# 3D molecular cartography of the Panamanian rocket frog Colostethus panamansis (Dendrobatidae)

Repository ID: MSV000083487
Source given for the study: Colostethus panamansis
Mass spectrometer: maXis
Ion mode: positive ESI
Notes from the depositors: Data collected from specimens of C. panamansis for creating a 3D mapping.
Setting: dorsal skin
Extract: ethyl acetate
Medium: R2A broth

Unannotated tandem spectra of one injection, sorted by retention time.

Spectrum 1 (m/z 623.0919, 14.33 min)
m/e, Abund
269.985, 40
287.988, 43
289.982, 46
291.982, 55
292.967, 82
311.990, 58
332.001, 142
334.001, 40
350.011, 42
352.012, 52
354.006, 42
374.018, 40
392.021, 46
394.025, 298
396.020, 51
414.033, 208
415.021, 47
416.034, 95
456.048, 251
458.049, 125
476.058, 306
478.055, 482
479.047, 53
540.081, 999
541.085, 112
558.093, 331
559.102, 43

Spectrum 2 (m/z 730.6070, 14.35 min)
m/e, Abund
109.119, 49
120.982, 49
121.119, 97
135.134, 57
149.150, 60
153.156, 42
163.170, 40
165.186, 47
184.103, 81
233.254, 44
265.290, 58
294.320, 90
325.328, 51
589.602, 999
590.609, 354
591.604, 145
592.599, 55

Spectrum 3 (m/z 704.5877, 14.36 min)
m/e, Abund
97.116, 43
121.116, 69
123.133, 45
135.139, 59
239.269, 101
257.285, 53
282.321, 49
294.323, 103
295.320, 41
313.319, 44
325.329, 45
538.303, 42
563.581, 999
564.586, 467
565.574, 197
566.602, 49

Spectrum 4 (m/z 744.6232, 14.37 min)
m/e, Abund
111.138, 51
151.170, 51
163.175, 61
200.167, 44
252.180, 44
265.290, 205
271.133, 41
308.342, 62
339.337, 91
347.313, 51
470.288, 41
531.848, 42
603.616, 999
604.621, 392
605.640, 149
622.331, 46
741.636, 50

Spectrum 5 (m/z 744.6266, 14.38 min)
m/e, Abund
115.985, 50
151.173, 54
153.192, 44
173.005, 61
203.157, 51
247.275, 44
249.290, 44
263.123, 44
265.295, 80
266.289, 63
291.271, 82
305.198, 44
308.338, 55
309.353, 47
328.119, 46
329.289, 62
339.206, 47
365.170, 46
449.216, 49
472.252, 52
576.575, 44
598.244, 44
602.614, 49
603.623, 999
604.620, 476
605.631, 163
606.634, 63
706.361, 45

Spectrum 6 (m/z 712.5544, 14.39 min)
m/e, Abund
95.100, 40
120.984, 43
121.109, 44
164.031, 267
206.123, 40
223.143, 72
229.182, 42
265.300, 48
280.303, 54
414.268, 51
485.578, 40
516.976, 47
549.561, 178
550.559, 62
567.572, 47
571.548, 90
572.551, 103
575.585, 999
644.403, 42
669.547, 96
696.370, 41

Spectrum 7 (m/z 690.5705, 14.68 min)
m/e, Abund
107.103, 66
109.118, 121
125.149, 68
127.138, 97
137.158, 68
145.079, 72
150.079, 69
198.099, 66
235.174, 77
237.254, 93
239.269, 103
274.133, 71
284.173, 67
317.116, 80
335.962, 75
358.247, 69
452.554, 73
465.199, 74
495.255, 72
545.237, 68
549.565, 999
550.196, 68
550.567, 460
551.577, 136
552.577, 76
556.067, 68
597.081, 66
669.650, 74

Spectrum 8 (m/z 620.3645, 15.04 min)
m/e, Abund
249.018, 42
269.977, 51
289.984, 61
311.991, 44
332.001, 106
333.997, 43
352.011, 82
352.995, 45
354.006, 59
394.026, 195
396.025, 50
414.036, 146
416.034, 77
456.054, 180
458.053, 40
476.061, 246
478.058, 366
479.050, 43
540.084, 999
541.090, 80
558.099, 328

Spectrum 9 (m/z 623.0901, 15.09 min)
m/e, Abund
245.972, 49
269.975, 47
289.986, 86
290.970, 46
291.981, 41
330.005, 51
332.002, 106
333.999, 43
352.009, 76
354.009, 47
394.026, 223
396.025, 47
414.037, 149
416.034, 159
456.054, 211
458.051, 89
476.063, 213
478.058, 389
479.054, 67
540.084, 999
541.084, 83
558.096, 309
559.100, 44

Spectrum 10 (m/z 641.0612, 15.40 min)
m/e, Abund
120.082, 609
168.138, 525
216.166, 645
249.144, 749
255.125, 572
255.179, 599
304.730, 588
324.229, 588
432.807, 562
438.460, 541
442.244, 572
479.176, 681
481.126, 562
487.094, 661
502.301, 603
516.343, 609
527.548, 552
535.709, 671
542.297, 635
546.086, 603
577.973, 937
581.048, 999
589.993, 812
602.099, 994
611.698, 593
620.351, 572
628.602, 640
638.029, 734

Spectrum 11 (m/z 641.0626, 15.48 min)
m/e, Abund
112.062, 898
127.107, 724
134.916, 786
151.066, 589
152.078, 690
184.136, 618
188.138, 606
189.112, 831
212.159, 595
232.169, 685
235.131, 999
316.160, 959
326.226, 741
380.134, 662
423.239, 657
498.290, 606
513.138, 881
527.319, 802
541.176, 696
557.181, 612
573.155, 825
579.566, 696
602.113, 623
609.970, 651
612.011, 623
612.967, 786
616.745, 657
622.124, 965

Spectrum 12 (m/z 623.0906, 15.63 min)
m/e, Abund
247.969, 45
269.977, 41
289.985, 86
290.971, 59
291.983, 43
330.006, 57
332.003, 130
333.997, 40
352.011, 112
354.009, 54
394.029, 233
414.038, 175
416.034, 137
456.056, 182
458.050, 81
476.064, 234
478.059, 376
479.061, 60
540.087, 999
541.089, 106
558.101, 306
559.100, 43

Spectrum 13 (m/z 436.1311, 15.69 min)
m/e, Abund
97.044, 92
111.087, 81
124.100, 77
136.090, 86
161.048, 86
164.079, 109
178.099, 959
179.105, 91
180.138, 125
184.136, 110
190.986, 88
201.035, 84
202.125, 120
207.133, 78
212.942, 81
221.109, 77
222.156, 76
224.112, 999
225.152, 78
287.189, 86
295.117, 88
327.191, 86
356.246, 88
360.291, 101
390.311, 90
404.015, 88
410.240, 79
413.493, 93

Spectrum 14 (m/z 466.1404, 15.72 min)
m/e, Abund
110.088, 97
111.055, 85
116.087, 106
120.098, 234
141.097, 81
152.078, 118
153.063, 149
178.096, 606
190.101, 530
191.090, 129
208.117, 581
209.169, 110
214.140, 137
236.112, 165
254.125, 999
255.142, 97
255.811, 94
273.199, 90
298.163, 90
315.276, 87
355.118, 112
381.937, 86
397.240, 102
420.353, 111
428.775, 88
435.305, 89
448.157, 98
453.818, 92

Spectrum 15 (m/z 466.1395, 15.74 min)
m/e, Abund
152.085, 232
159.100, 73
161.118, 83
171.127, 75
178.099, 650
179.103, 87
190.099, 330
191.104, 120
208.115, 655
209.119, 87
215.154, 75
217.108, 71
225.072, 71
236.115, 243
236.197, 83
254.130, 999
255.128, 112
261.120, 76
297.220, 81
315.110, 87
324.715, 83
326.275, 94
334.699, 83
363.733, 72
386.021, 105
428.259, 98
440.271, 92
452.733, 83

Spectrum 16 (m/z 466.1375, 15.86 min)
m/e, Abund
98.037, 66
99.068, 75
110.092, 113
130.108, 66
142.072, 72
152.082, 175
162.079, 66
165.024, 67
178.100, 331
179.103, 110
190.100, 310
206.083, 66
208.115, 435
225.158, 84
227.081, 68
236.110, 280
254.127, 999
255.131, 143
263.111, 67
274.145, 91
366.425, 102
367.766, 76
376.255, 85
378.767, 69
387.831, 90
428.518, 89
447.176, 68
450.308, 85

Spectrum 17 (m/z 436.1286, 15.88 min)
m/e, Abund
96.059, 64
96.098, 41
98.023, 52
111.060, 45
113.107, 49
115.080, 47
147.184, 44
149.025, 43
161.069, 48
164.077, 59
177.097, 45
178.098, 999
178.156, 44
179.098, 107
181.166, 45
183.178, 46
202.140, 74
206.097, 43
224.112, 676
225.120, 101
230.152, 56
260.181, 46
300.246, 43
309.027, 44
357.859, 44
388.267, 44
400.786, 49
411.298, 43

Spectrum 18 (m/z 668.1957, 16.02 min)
m/e, Abund
112.067, 119
152.080, 402
159.100, 125
164.115, 82
166.074, 90
175.116, 84
187.160, 85
218.179, 88
273.201, 87
310.167, 101
342.879, 90
366.198, 135
384.082, 86
389.231, 86
458.063, 127
494.073, 102
513.149, 93
520.275, 83
530.814, 97
534.833, 86
537.314, 81
540.079, 99
548.681, 82
557.959, 80
607.832, 80
622.125, 999
625.696, 109
627.393, 79

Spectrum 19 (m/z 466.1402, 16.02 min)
m/e, Abund
110.087, 64
129.121, 49
130.108, 113
136.082, 49
140.093, 58
153.063, 67
178.099, 598
190.100, 268
202.140, 64
208.113, 568
209.117, 87
217.115, 56
225.157, 55
226.149, 56
236.072, 54
236.113, 263
254.127, 999
279.106, 65
302.847, 60
310.219, 56
329.730, 60
356.917, 68
363.264, 68
372.033, 49
385.739, 79
402.746, 53
423.182, 47
429.146, 47

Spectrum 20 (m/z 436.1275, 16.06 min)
m/e, Abund
112.106, 58
128.060, 51
130.119, 50
135.058, 125
136.078, 68
137.085, 50
152.080, 89
176.083, 54
178.099, 999
179.096, 144
183.162, 71
189.114, 58
197.167, 55
224.114, 675
225.118, 53
226.146, 91
256.141, 56
261.135, 51
264.169, 54
271.127, 77
297.193, 68
306.114, 67
337.194, 56
348.972, 56
364.233, 84
387.200, 53
392.231, 50
406.173, 59

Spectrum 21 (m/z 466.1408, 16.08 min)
m/e, Abund
99.000, 80
113.049, 80
116.082, 56
125.067, 53
128.092, 68
130.056, 51
136.091, 68
152.077, 107
168.107, 54
175.928, 55
178.098, 538
187.005, 53
190.105, 311
192.111, 49
208.114, 286
209.118, 84
218.103, 53
235.038, 53
236.114, 251
237.068, 73
240.091, 52
254.126, 999
278.134, 53
294.140, 49
324.743, 55
335.268, 69
370.890, 55
382.843, 76

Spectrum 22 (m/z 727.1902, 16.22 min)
m/e, Abund
97.040, 49
152.079, 999
153.081, 51
177.068, 51
342.243, 44
364.118, 377
365.122, 155
622.124, 70

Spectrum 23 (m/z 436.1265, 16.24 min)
m/e, Abund
107.059, 57
129.125, 60
135.051, 73
159.096, 59
178.098, 999
179.085, 64
186.153, 60
190.108, 64
190.995, 99
213.122, 61
224.113, 765
225.126, 90
231.082, 61
250.109, 63
256.245, 85
259.208, 69
285.127, 58
288.043, 56
289.029, 59
289.163, 79
299.151, 68
301.981, 62
306.035, 298
317.252, 60
322.023, 64
324.049, 58
388.249, 57
420.096, 105

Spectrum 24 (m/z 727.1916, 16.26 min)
m/e, Abund
152.080, 999
153.081, 105
364.122, 294
622.121, 79

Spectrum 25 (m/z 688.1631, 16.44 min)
m/e, Abund
132.097, 42
145.120, 42
152.080, 999
153.080, 163
314.163, 125
331.227, 43
364.122, 88
393.194, 45
403.103, 41
403.146, 50
457.773, 48
540.790, 72

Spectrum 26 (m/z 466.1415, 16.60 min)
m/e, Abund
98.999, 49
111.097, 47
120.032, 47
120.984, 52
152.076, 66
178.098, 306
179.099, 104
190.104, 234
208.117, 451
209.124, 66
233.132, 54
236.111, 240
252.128, 49
254.128, 999
254.928, 44
255.133, 48
256.134, 49
257.013, 56
273.024, 46
283.115, 44
287.021, 47
292.941, 47
312.980, 43
324.065, 50
332.099, 51
347.078, 63
406.205, 52
442.103, 57

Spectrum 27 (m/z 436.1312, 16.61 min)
m/e, Abund
112.067, 74
120.069, 65
150.079, 49
152.091, 91
161.067, 126
177.083, 64
178.101, 999
179.106, 220
192.118, 55
204.114, 77
224.112, 573
228.962, 48
260.100, 54
264.999, 60
277.013, 69
290.136, 54
296.150, 51
301.894, 66
305.292, 62
306.047, 77
324.010, 54
330.030, 50
392.086, 70
393.276, 60
399.030, 51
416.958, 48

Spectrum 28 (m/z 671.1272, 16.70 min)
m/e, Abund
112.066, 116
119.030, 92
152.083, 194
197.153, 65
212.139, 77
245.113, 81
310.067, 66
329.211, 94
330.173, 67
340.158, 88
343.180, 78
347.081, 999
348.078, 214
369.073, 77
380.157, 62
380.237, 72
424.238, 71
430.155, 68
434.913, 67
438.953, 83
473.941, 76
489.241, 74
496.971, 65
500.578, 86
532.846, 67
580.157, 81
623.131, 130
624.155, 94

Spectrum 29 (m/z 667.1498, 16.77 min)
m/e, Abund
97.043, 71
136.083, 144
152.076, 153
186.988, 57
195.140, 55
205.124, 51
281.927, 46
291.104, 46
296.147, 61
306.108, 44
325.096, 91
347.079, 84
369.101, 50
382.056, 54
405.090, 45
422.949, 53
435.149, 42
439.986, 44
445.253, 49
446.243, 46
465.874, 42
471.712, 47
501.020, 44
502.066, 67
540.115, 45
622.129, 999
623.121, 148
624.125, 86

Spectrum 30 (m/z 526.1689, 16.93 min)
m/e, Abund
97.044, 74
126.077, 48
127.058, 53
130.088, 67
135.055, 70
152.079, 999
153.078, 147
194.097, 84
202.094, 51
207.920, 54
224.114, 54
245.254, 54
260.115, 117
271.190, 56
278.135, 50
296.140, 60
306.896, 51
306.950, 65
314.156, 270
315.158, 174
355.039, 50
356.237, 61
407.879, 49
413.020, 74
429.052, 49
451.287, 52
455.693, 58
460.057, 61
